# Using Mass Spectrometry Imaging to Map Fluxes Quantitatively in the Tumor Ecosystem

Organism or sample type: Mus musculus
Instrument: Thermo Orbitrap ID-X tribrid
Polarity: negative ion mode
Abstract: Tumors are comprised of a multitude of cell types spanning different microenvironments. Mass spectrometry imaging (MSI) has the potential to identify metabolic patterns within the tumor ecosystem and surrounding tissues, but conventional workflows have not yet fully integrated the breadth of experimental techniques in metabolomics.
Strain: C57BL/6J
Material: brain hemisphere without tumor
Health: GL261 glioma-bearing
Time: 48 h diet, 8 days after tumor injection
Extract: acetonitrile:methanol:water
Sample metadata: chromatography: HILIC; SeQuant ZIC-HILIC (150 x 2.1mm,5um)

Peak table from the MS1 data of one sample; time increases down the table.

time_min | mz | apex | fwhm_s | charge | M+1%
6.61 | 112.040 | 1.6e4 | 12 | - | -
6.61 | 536.168 | 1.5e4 | 8 | - | -
6.61 | 383.111 | 1.5e4 | 12 | - | -
6.61 | 75.962 | 1.4e4 | 30 | - | -
6.61 | 102.056 | 1.4e4 | 12 | - | -
6.61 | 201.039 | 1.3e4 | 12 | - | -
6.61 | 121.041 | 1.3e4 | 12 | - | -
6.61 | 159.040 | 1.2e4 | 8 | - | -
6.61 | 115.050 | 1.2e4 | 10 | - | -
6.61 | 200.036 | 1.1e4 | 13 | - | -
6.61 | 371.071 | 9.8e3 | 12 | - | -
6.61 | 114.047 | 9.7e3 | 12 | - | -
6.61 | 374.081 | 8.9e3 | 12 | - | -
6.61 | 78.967 | 8.2e3 | 19 | - | -
6.61 | 242.080 | 8.0e3 | 10 | - | -
6.61 | 237.125 | 6.9e3 | 22 | - | -
6.61 | 125.900 | 6.8e3 | 17 | - | -
6.61 | 80.965 | 5.9e3 | 17 | - | -
6.64 | 173.494 | 3.0e4 | 15 | - | -
6.64 | 133.060 | 1.8e4 | 19 | - | -
6.64 | 228.064 | 1.0e4 | 13 | - | -
6.64 | 207.051 | 9.8e3 | 23 | - | -
6.64 | 158.037 | 6.8e3 | 13 | - | -
6.64 | 116.007 | 6.4e3 | 13 | - | -
6.66 | 174.015 | 2.8e4 | 10 | - | -
6.66 | 91.050 | 1.7e4 | 17 | - | -
6.66 | 118.022 | 1.4e4 | 10 | - | -
6.66 | 104.044 | 1.3e4 | 24 | - | -
6.66 | 74.991 | 8.6e3 | 15 | - | -
6.66 | 256.237 | 8.4e3 | 19 | - | -
6.66 | 118.918 | 5.9e3 | 16 | - | -
6.69 | 117.019 | 2.9e4 | 7 | - | -
6.69 | 156.946 | 2.7e4 | 15 | - | -
6.69 | 166.054 | 2.3e4 | 18 | - | -
6.69 | 382.550 | 2.2e4 | 9 | - | -
6.69 | 177.041 | 2.1e4 | 10 | - | -
6.69 | 766.109 | 2.0e4 | 9 | 1 | 35
6.69 | 293.176 | 1.0e4 | 26 | - | -
6.69 | 105.936 | 8.9e3 | 33 | - | -
6.69 | 92.022 | 8.7e3 | 17 | - | -
6.69 | 100.986 | 7.8e3 | 34 | - | -
6.69 | 771.124 | 7.5e3 | 9 | - | -
6.69 | 346.055 | 7.2e3 | 5 | - | -
6.69 | 354.081 | 6.8e3 | 7 | - | -
6.69 | 91.040 | 5.3e3 | 7 | - | -
6.69 | 355.084 | 3.2e3 | 7 | - | -
6.72 | 76.039 | 1.5e4 | 7 | - | -
6.72 | 116.929 | 1.5e4 | 26 | - | -
6.72 | 173.013 | 1.4e4 | 7 | - | -
6.72 | 75.036 | 1.2e4 | 5 | - | -
6.72 | 105.038 | 8.2e3 | 9 | - | -
6.72 | 351.071 | 4.5e3 | 7 | - | -
6.75 | 74.025 | 1.7e4 | 14 | - | -
6.75 | 174.957 | 1.6e4 | 11 | - | -
6.75 | 172.010 | 1.5e4 | 9 | - | -
6.75 | 77.970 | 6.5e3 | 18 | - | -
6.75 | 251.994 | 5.9e3 | 9 | - | -
6.75 | 134.047 | 5.8e3 | 13 | - | -
6.75 | 123.037 | 5.3e3 | 7 | - | -
6.75 | 93.019 | 4.8e3 | 5 | - | -
6.75 | 214.043 | 4.4e3 | 9 | - | -
6.75 | 215.973 | 4.4e3 | 9 | - | -
6.75 | 386.062 | 3.5e3 | 7 | - | -
6.75 | 300.049 | 3.3e3 | 9 | - | -
6.75 | 87.045 | 2.1e3 | 11 | - | -
6.75 | 176.021 | 2.0e3 | 5 | - | -
6.75 | 155.001 | 1.8e3 | 18 | - | -
6.75 | 95.025 | 1.8e3 | 15 | - | -
6.75 | 253.217 | 1.6e3 | 30 | - | -
6.78 | 154.947 | 1.1e4 | 9 | - | -
6.78 | 172.958 | 8.0e3 | 14 | - | -
6.78 | 76.031 | 7.2e3 | 9 | - | -
6.78 | 389.072 | 6.4e3 | 7 | - | -
6.78 | 328.046 | 4.7e3 | 7 | - | -
6.78 | 103.022 | 4.2e3 | 9 | - | -
6.78 | 74.033 | 3.5e3 | 11 | - | -
6.78 | 80.975 | 3.3e3 | 9 | - | -
6.78 | 189.040 | 2.9e3 | 7 | - | -
6.78 | 75.028 | 2.8e3 | 11 | - | -
6.78 | 232.925 | 2.7e3 | 9 | - | -
6.78 | 99.009 | 2.1e3 | 9 | - | -
6.78 | 272.883 | 1.9e3 | 7 | - | -
6.81 | 194.906 | 1.8e4 | 11 | - | -
6.81 | 163.024 | 1.5e4 | 7 | - | -
6.81 | 128.035 | 1.1e4 | 18 | - | -
6.81 | 331.056 | 8.2e3 | 11 | - | -
6.81 | 236.030 | 5.5e3 | 11 | - | -
6.81 | 235.953 | 5.5e3 | 9 | - | -
6.81 | 330.052 | 5.2e3 | 9 | - | -
6.81 | 148.033 | 4.7e3 | 6 | - | -
6.81 | 329.049 | 4.6e3 | 11 | - | -
6.81 | 140.012 | 4.1e3 | 9 | - | -
6.81 | 152.996 | 2.7e3 | 11 | - | -
6.81 | 388.014 | 2.4e3 | 6 | - | -
6.81 | 326.039 | 2.3e3 | 7 | - | -
6.81 | 230.022 | 2.3e3 | 11 | - | -
6.81 | 308.076 | 1.8e3 | 7 | - | -
6.84 | 93.001 | 2.2e4 | 18 | - | -
6.84 | 112.985 | 1.3e4 | 13 | - | -
6.84 | 96.977 | 1.1e4 | 24 | - | -
6.84 | 211.001 | 5.0e3 | 9 | - | -
6.84 | 175.025 | 4.2e3 | 17 | - | -
6.84 | 144.975 | 3.2e3 | 15 | - | -
6.84 | 233.078 | 3.0e3 | 7 | - | -
6.84 | 281.128 | 2.7e3 | 15 | - | -
6.84 | 216.018 | 2.5e3 | 7 | - | -
6.84 | 280.124 | 2.4e3 | 7 | - | -
6.84 | 173.009 | 2.2e3 | 11 | - | -
6.84 | 87.003 | 2.1e3 | 20 | - | -
6.84 | 239.040 | 2.0e3 | 9 | - | -
6.84 | 283.135 | 2.0e3 | 7 | - | -
6.87 | 163.025 | 3.0e4 | 9 | 1 | 6
6.87 | 234.028 | 2.5e4 | 9 | - | -
6.87 | 228.109 | 1.9e4 | 9 | - | -
6.87 | 135.018 | 5.5e3 | 7 | - | -
6.87 | 232.022 | 4.5e3 | 11 | - | -
6.87 | 233.025 | 3.9e3 | 9 | - | -
6.87 | 428.027 | 3.2e3 | 7 | - | -
6.87 | 154.062 | 2.9e3 | 9 | - | -
6.87 | 154.051 | 2.8e3 | 9 | - | -
6.87 | 282.131 | 2.7e3 | 11 | - | -
6.90 | 148.033 | 2.9e4 | 9 | 1 | 18
6.90 | 151.041 | 1.9e4 | 9 | - | -
6.90 | 172.001 | 1.5e4 | 9 | - | -
6.90 | 487.101 | 1.4e4 | 9 | 1 | 25
6.90 | 101.024 | 1.4e4 | 24 | - | -
6.90 | 168.990 | 1.1e4 | 9 | 1 | 20
6.90 | 92.022 | 5.2e3 | 17 | - | -
6.90 | 131.026 | 4.6e3 | 9 | - | -
6.90 | 121.041 | 3.1e3 | 17 | - | -
6.90 | 256.060 | 2.5e3 | 7 | - | -
6.90 | 133.052 | 2.2e3 | 11 | - | -
6.90 | 117.928 | 2.0e3 | 15 | - | -
6.90 | 247.081 | 1.9e3 | 9 | - | -
6.90 | 307.114 | 1.9e3 | 11 | - | -
6.90 | 258.066 | 1.8e3 | 11 | - | -
6.90 | 93.035 | 1.8e3 | 18 | - | -
6.90 | 130.023 | 1.7e3 | 11 | - | -
6.90 | 495.129 | 1.6e3 | 9 | - | -
6.90 | 166.957 | 1.6e3 | 17 | - | -
6.93 | 563.082 | 2.1e4 | 9 | 1 | 24
6.93 | 150.038 | 1.2e4 | 13 | - | -
6.93 | 563.076 | 1.0e4 | 11 | - | -
6.93 | 568.099 | 5.4e3 | 11 | 1 | 37
6.93 | 149.027 | 5.0e3 | 7 | - | -
6.93 | 567.096 | 3.6e3 | 13 | - | -
6.93 | 566.091 | 3.5e3 | 9 | - | -
6.93 | 131.082 | 2.6e3 | 9 | - | -
6.93 | 133.020 | 1.6e3 | 11 | - | -
6.96 | 558.065 | 2.3e4 | 11 | 1 | 21
6.96 | 267.036 | 1.4e4 | 11 | 1 | 11
6.96 | 154.996 | 1.1e4 | 7 | - | -
6.96 | 148.024 | 9.5e3 | 7 | - | -
6.96 | 193.035 | 6.5e3 | 7 | - | -
6.96 | 147.021 | 4.9e3 | 7 | - | -
6.96 | 562.079 | 4.4e3 | 11 | - | -
6.96 | 568.093 | 4.1e3 | 15 | 1 | 49
6.96 | 74.991 | 3.6e3 | 23 | - | -
6.96 | 174.088 | 2.9e3 | 11 | - | -
6.96 | 99.020 | 2.8e3 | 11 | - | -
6.96 | 570.106 | 1.8e3 | 9 | - | -
6.96 | 90.971 | 1.6e3 | 11 | - | -
6.96 | 103.031 | 1.6e3 | 13 | - | -
6.96 | 174.946 | 1.6e3 | 15 | - | -
7.00 | 89.024 | 2.0e4 | 8 | - | -
7.00 | 126.905 | 1.1e4 | 11 | - | -
7.00 | 154.947 | 9.0e3 | 13 | - | -
7.00 | 232.939 | 5.5e3 | 11 | - | -
7.00 | 144.975 | 2.4e3 | 10 | - | -
7.00 | 243.048 | 1.7e3 | 8 | - | -
7.03 | 116.928 | 2.4e4 | 19 | - | -
7.03 | 606.076 | 2.3e4 | 10 | 1 | 26
7.03 | 614.103 | 2.0e4 | 11 | 1 | 38
7.03 | 149.027 | 1.9e4 | 8 | - | -
7.03 | 150.031 | 1.9e4 | 9 | - | -
7.03 | 96.969 | 1.3e4 | 13 | - | -
7.03 | 166.054 | 1.3e4 | 8 | - | -
7.03 | 612.096 | 1.1e4 | 11 | - | -
7.03 | 613.100 | 8.7e3 | 10 | - | -
7.03 | 611.093 | 6.5e3 | 13 | - | -
7.03 | 75.962 | 5.8e3 | 8 | - | -
7.03 | 620.123 | 5.4e3 | 9 | - | -
7.03 | 99.926 | 4.8e3 | 22 | - | -
7.03 | 610.090 | 4.8e3 | 10 | - | -
7.03 | 618.116 | 4.3e3 | 10 | - | -
7.03 | 609.086 | 4.2e3 | 10 | - | -
7.03 | 621.126 | 4.1e3 | 8 | 1 | 61
7.03 | 619.120 | 3.8e3 | 10 | - | -
7.03 | 617.112 | 3.5e3 | 8 | - | -
7.03 | 145.014 | 3.3e3 | 27 | - | -
7.03 | 278.135 | 2.8e3 | 8 | - | -
7.03 | 117.929 | 2.5e3 | 8 | - | -
7.03 | 112.050 | 2.2e3 | 6 | - | -
7.03 | 306.547 | 2.1e3 | 8 | - | -
7.03 | 311.094 | 1.9e3 | 11 | - | -
7.03 | 277.131 | 1.9e3 | 8 | - | -
7.03 | 265.043 | 1.9e3 | 9 | - | -
7.06 | 352.057 | 2.1e4 | 8 | 1 | 35
7.06 | 234.914 | 8.3e3 | 8 | - | -
7.06 | 445.017 | 7.9e3 | 10 | - | -
7.06 | 243.028 | 6.7e3 | 10 | - | -
7.06 | 314.880 | 6.2e3 | 6 | - | -
7.06 | 122.907 | 5.8e3 | 8 | - | -
7.06 | 351.054 | 5.5e3 | 8 | - | -
7.06 | 350.050 | 5.3e3 | 8 | - | -
7.06 | 355.066 | 3.6e3 | 8 | - | -
7.06 | 173.016 | 3.4e3 | 11 | - | -
7.06 | 334.126 | 3.2e3 | 8 | - | -
7.06 | 623.133 | 2.3e3 | 8 | - | -
7.06 | 161.009 | 2.1e3 | 8 | - | -
7.06 | 302.534 | 1.8e3 | 11 | - | -
7.09 | 254.913 | 2.2e4 | 8 | - | -
7.09 | 334.880 | 1.8e4 | 17 | - | -
7.09 | 239.115 | 1.7e4 | 8 | 1 | 18
7.09 | 80.963 | 8.5e3 | 8 | - | -
7.09 | 98.974 | 5.3e3 | 6 | - | -
7.09 | 243.129 | 4.1e3 | 11 | - | -
7.09 | 96.960 | 4.0e3 | 10 | - | -
7.09 | 242.125 | 3.3e3 | 10 | - | -
7.09 | 613.142 | 2.8e3 | 11 | - | -
7.12 | 390.900 | 1.0e4 | 13 | - | -
7.12 | 512.820 | 7.6e3 | 13 | - | -
7.12 | 414.846 | 5.4e3 | 8 | - | -
7.12 | 140.917 | 4.1e3 | 11 | - | -
7.12 | 433.942 | 3.9e3 | 6 | - | -
7.12 | 412.881 | 3.3e3 | 13 | - | -
7.12 | 555.867 | 2.8e3 | 15 | - | -
7.12 | 220.884 | 2.3e3 | 6 | - | -
7.12 | 335.964 | 2.3e3 | 17 | - | -
7.15 | 158.925 | 2.7e4 | 15 | - | -
7.15 | 531.915 | 3.7e3 | 9 | - | -
7.15 | 219.978 | 3.4e3 | 9 | - | -
7.15 | 335.967 | 3.2e3 | 9 | - | -
7.15 | 78.963 | 2.8e3 | 21 | - | -
7.15 | 96.961 | 2.6e3 | 11 | - | -
7.15 | 488.873 | 2.3e3 | 11 | - | -
7.15 | 629.889 | 2.0e3 | 11 | - | -
7.19 | 176.933 | 1.6e4 | 11 | - | -
7.19 | 524.002 | 1.4e4 | 11 | 1 | 13
7.19 | 512.826 | 1.3e4 | 9 | - | -
7.19 | 78.956 | 1.1e4 | 7 | - | -
7.19 | 610.802 | 1.0e4 | 11 | - | -
7.19 | 196.892 | 9.5e3 | 21 | - | -
7.19 | 531.923 | 5.8e3 | 11 | - | -
7.19 | 433.945 | 5.1e3 | 7 | - | -
7.19 | 529.019 | 4.9e3 | 11 | 1 | 38
7.19 | 629.899 | 4.3e3 | 11 | - | -
7.19 | 672.942 | 3.4e3 | 11 | - | -
7.19 | 488.880 | 3.2e3 | 7 | - | -
7.19 | 78.954 | 2.9e3 | 21 | - | -
7.19 | 78.964 | 2.8e3 | 13 | - | -
7.19 | 78.976 | 2.0e3 | 8 | - | -
7.19 | 78.942 | 1.8e3 | 11 | - | -
7.19 | 574.964 | 1.8e3 | 11 | - | -
7.19 | 435.055 | 1.8e3 | 13 | - | -
7.19 | 78.952 | 1.7e3 | 17 | - | -
7.22 | 429.034 | 9.7e3 | 13 | - | -
7.22 | 98.974 | 9.7e3 | 11 | - | -
7.22 | 430.037 | 8.2e3 | 11 | - | -
7.22 | 523.995 | 8.0e3 | 11 | - | -
7.22 | 430.032 | 5.7e3 | 9 | - | -
7.22 | 346.057 | 5.0e3 | 11 | - | -
7.22 | 134.047 | 4.9e3 | 17 | - | -
7.22 | 118.951 | 4.1e3 | 19 | - | -
7.22 | 412.884 | 4.0e3 | 17 | - | -
7.22 | 621.979 | 3.9e3 | 9 | - | -
7.22 | 434.051 | 3.6e3 | 13 | - | -
7.22 | 346.054 | 3.3e3 | 17 | - | -
7.22 | 130.998 | 3.1e3 | 13 | - | -
7.22 | 351.072 | 2.6e3 | 7 | - | -
7.22 | 621.969 | 2.4e3 | 9 | - | -
7.22 | 294.928 | 2.2e3 | 7 | - | -
7.22 | 198.893 | 1.9e3 | 15 | - | -
7.22 | 96.974 | 1.9e3 | 15 | - | -
7.25 | 80.963 | 1.4e4 | 11 | - | -
7.25 | 197.895 | 9.8e3 | 21 | 1 | 9
7.25 | 427.023 | 8.7e3 | 11 | - | -
7.25 | 429.029 | 5.0e3 | 11 | - | -
7.25 | 529.012 | 3.3e3 | 9 | - | -
7.25 | 196.891 | 2.4e3 | 21 | - | -
7.25 | 510.862 | 2.0e3 | 6 | - | -
7.25 | 370.911 | 1.8e3 | 9 | - | -
7.28 | 118.013 | 1.2e4 | 7 | - | -
7.28 | 334.881 | 1.1e4 | 15 | - | -
7.28 | 336.070 | 5.5e3 | 11 | - | -
7.28 | 322.046 | 5.1e3 | 11 | - | -
7.28 | 234.029 | 4.6e3 | 13 | - | -
7.28 | 229.012 | 4.0e3 | 11 | - | -
7.28 | 194.900 | 3.9e3 | 19 | - | -
7.28 | 333.058 | 3.0e3 | 9 | - | -
7.28 | 235.004 | 2.7e3 | 13 | - | -
7.28 | 394.845 | 2.3e3 | 9 | - | -
7.28 | 100.985 | 2.3e3 | 9 | - | -
7.28 | 653.835 | 1.7e3 | 13 | - | -
7.31 | 174.956 | 2.3e4 | 13 | - | -
7.31 | 103.039 | 1.7e4 | 7 | - | -
7.31 | 161.045 | 1.5e4 | 7 | - | -
7.31 | 93.001 | 1.4e4 | 11 | - | -
7.31 | 117.010 | 1.4e4 | 6 | - | -
7.31 | 88.040 | 4.5e3 | 11 | - | -
7.31 | 336.067 | 4.5e3 | 13 | - | -
7.34 | 87.009 | 1.0e4 | 9 | - | -
7.34 | 101.024 | 1.0e4 | 13 | - | -
7.34 | 126.905 | 8.2e3 | 9 | - | -
7.34 | 74.024 | 6.2e3 | 13 | - | -
7.34 | 91.031 | 5.3e3 | 23 | - | -
7.34 | 98.025 | 3.5e3 | 30 | - | -
7.34 | 105.936 | 2.7e3 | 7 | - | -
7.34 | 281.041 | 2.4e3 | 7 | - | -
7.34 | 357.948 | 2.3e3 | 15 | - | -
7.34 | 394.848 | 2.1e3 | 9 | - | -
7.37 | 236.903 | 3.2e4 | 13 | - | -
7.37 | 163.024 | 2.8e4 | 7 | - | -
7.37 | 117.010 | 2.6e4 | 7 | - | -
7.37 | 185.076 | 2.2e4 | 9 | - | -
7.37 | 112.985 | 1.0e4 | 15 | - | -
7.37 | 323.070 | 1.0e4 | 7 | - | -
7.37 | 116.007 | 9.5e3 | 9 | - | -
7.37 | 115.004 | 9.1e3 | 13 | - | -
7.37 | 314.880 | 8.7e3 | 17 | - | -
7.37 | 138.028 | 7.8e3 | 7 | - | -
7.37 | 75.009 | 6.5e3 | 9 | - | -
7.37 | 156.936 | 6.1e3 | 7 | - | -
7.37 | 285.019 | 6.1e3 | 7 | - | -
7.37 | 314.906 | 5.7e3 | 15 | - | -
7.37 | 324.081 | 4.8e3 | 9 | - | -
7.37 | 198.918 | 4.4e3 | 22 | - | -
7.37 | 322.067 | 4.3e3 | 7 | - | -
7.37 | 93.019 | 3.6e3 | 13 | - | -
7.37 | 99.009 | 3.5e3 | 13 | - | -
7.37 | 99.926 | 3.5e3 | 11 | - | -
7.37 | 223.046 | 3.3e3 | 15 | - | -
7.37 | 77.970 | 3.2e3 | 17 | - | -
7.37 | 217.989 | 3.2e3 | 15 | - | -
7.37 | 272.934 | 3.0e3 | 34 | - | -
7.37 | 176.944 | 2.3e3 | 7 | - | -
7.37 | 141.019 | 2.2e3 | 13 | - | -
7.37 | 234.001 | 2.2e3 | 13 | - | -
7.37 | 183.069 | 2.2e3 | 7 | - | -
7.37 | 71.014 | 2.2e3 | 7 | - | -
7.37 | 97.029 | 2.1e3 | 9 | - | -
7.37 | 296.870 | 2.0e3 | 13 | - | -
7.37 | 455.926 | 2.0e3 | 9 | - | -
7.37 | 75.000 | 1.9e3 | 13 | - | -
7.37 | 377.922 | 1.9e3 | 15 | - | -
7.37 | 318.990 | 1.8e3 | 9 | - | -
7.37 | 167.065 | 1.6e3 | 15 | - | -
7.40 | 174.957 | 3.3e4 | 13 | - | -
7.40 | 325.077 | 2.7e4 | 7 | 1 | 4
7.40 | 116.928 | 2.6e4 | 7 | - | -
7.40 | 156.946 | 2.4e4 | 34 | - | -
7.40 | 234.914 | 2.3e4 | 17 | - | -
7.40 | 324.074 | 1.9e4 | 9 | - | -
7.40 | 265.043 | 1.8e4 | 9 | - | -
7.40 | 194.906 | 1.7e4 | 7 | - | -
7.40 | 359.120 | 1.3e4 | 7 | - | -
7.40 | 259.023 | 1.3e4 | 9 | 1 | 15
7.40 | 299.015 | 1.2e4 | 13 | - | -
7.40 | 216.928 | 1.1e4 | 19 | - | -
7.40 | 367.105 | 8.3e3 | 9 | - | -
7.40 | 225.062 | 8.1e3 | 11 | - | -
7.40 | 278.981 | 7.9e3 | 9 | - | -
7.40 | 239.077 | 7.0e3 | 9 | - | -
7.40 | 104.043 | 6.7e3 | 17 | - | -
7.40 | 119.016 | 6.6e3 | 9 | - | -
7.40 | 96.977 | 5.9e3 | 9 | - | -
7.40 | 125.024 | 5.8e3 | 15 | - | -
7.40 | 201.038 | 5.5e3 | 13 | - | -
7.40 | 300.979 | 5.2e3 | 9 | - | -
7.40 | 283.053 | 5.2e3 | 9 | - | -
7.40 | 174.041 | 5.2e3 | 13 | - | -
7.40 | 395.064 | 4.6e3 | 7 | - | -
7.40 | 314.905 | 4.5e3 | 17 | - | -
7.40 | 274.872 | 4.3e3 | 13 | - | -
7.40 | 323.077 | 4.2e3 | 9 | - | -
7.40 | 73.020 | 4.1e3 | 11 | - | -
7.40 | 320.076 | 3.9e3 | 9 | - | -
7.40 | 321.063 | 3.7e3 | 7 | - | -
7.40 | 117.019 | 3.3e3 | 58 | - | -
7.40 | 283.030 | 3.2e3 | 9 | - | -
7.40 | 259.971 | 2.9e3 | 15 | - | -
7.40 | 130.087 | 2.9e3 | 17 | - | -
7.40 | 80.975 | 2.8e3 | 30 | - | -
7.40 | 560.139 | 2.8e3 | 9 | - | -
7.40 | 175.946 | 2.7e3 | 9 | - | -
7.40 | 360.010 | 2.7e3 | 7 | - | -
7.40 | 136.033 | 2.7e3 | 13 | - | -
7.40 | 184.073 | 2.6e3 | 9 | - | -
7.40 | 336.888 | 2.5e3 | 17 | - | -
7.40 | 363.020 | 2.5e3 | 7 | - | -
7.40 | 396.993 | 2.4e3 | 9 | - | -
7.40 | 351.074 | 2.4e3 | 17 | - | -
7.40 | 318.979 | 2.1e3 | 9 | - | -
7.40 | 147.030 | 2.0e3 | 13 | - | -
7.40 | 357.000 | 1.9e3 | 9 | - | -
7.40 | 454.840 | 1.8e3 | 15 | - | -
7.40 | 434.866 | 1.7e3 | 13 | - | -
7.43 | 134.016 | 1.9e4 | 9 | - | -
7.43 | 262.033 | 8.5e3 | 9 | 1 | 24
7.43 | 276.895 | 5.7e3 | 21 | - | -
